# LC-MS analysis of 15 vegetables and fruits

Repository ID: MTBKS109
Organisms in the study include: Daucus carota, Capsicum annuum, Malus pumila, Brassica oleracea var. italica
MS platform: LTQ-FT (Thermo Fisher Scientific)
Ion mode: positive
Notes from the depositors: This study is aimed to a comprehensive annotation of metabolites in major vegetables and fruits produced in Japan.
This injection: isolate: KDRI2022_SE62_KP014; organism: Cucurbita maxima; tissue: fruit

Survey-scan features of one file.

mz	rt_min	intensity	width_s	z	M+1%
469.144	46.30	7.3e3	16	-	-
413.180	46.30	5.5e3	17	-	-
693.276	46.36	5.2e4	18	1	37
347.185	46.36	2.9e4	17	-	-
538.218	46.36	2.8e4	22	1	27
317.149	46.36	2.5e4	18	-	-
365.195	46.36	2.1e4	14	-	-
199.029	46.36	8.1e3	845	-	-
677.282	46.36	7.8e3	27	-	-
434.238	46.42	3.3e4	18	-	-
613.685	46.42	1.2e4	48	-	-
599.232	46.42	9.9e3	14	-	-
387.201	46.42	9.6e3	18	-	-
207.138	46.42	6.7e3	21	-	-
399.201	46.42	5.9e3	14	-	-
436.218	46.42	5.6e3	23	-	-
225.149	46.48	9.9e3	21	-	-
392.286	46.48	6.2e3	121	-	-
689.279	46.56	2.6e4	56	1	43
712.353	46.56	2.3e4	20	1	38
388.232	46.56	2.0e4	20	-	-
393.188	46.56	1.8e4	23	-	-
409.163	46.56	1.7e4	24	-	-
705.251	46.56	1.4e4	20	-	-
1279.172	46.63	2.4e4	39	-	-
209.154	46.63	1.1e4	26	-	-
402.247	46.63	7.4e3	26	-	-
436.343	46.63	4.2e3	51	-	-
728.274	46.76	2.2e4	16	-	-
711.246	46.76	1.7e4	14	-	-
637.287	46.76	1.0e4	25	-	-
487.251	46.76	9.4e3	9	-	-
607.204	46.76	8.1e3	14	-	-
291.098	46.76	8.0e3	19	-	-
733.232	46.76	8.0e3	9	-	-
342.100	46.76	5.0e3	16	-	-
364.232	46.76	4.0e3	23	-	-
534.218	46.86	4.9e4	19	-	-
725.264	46.86	4.7e4	15	1	33
763.220	46.86	4.1e4	18	1	38
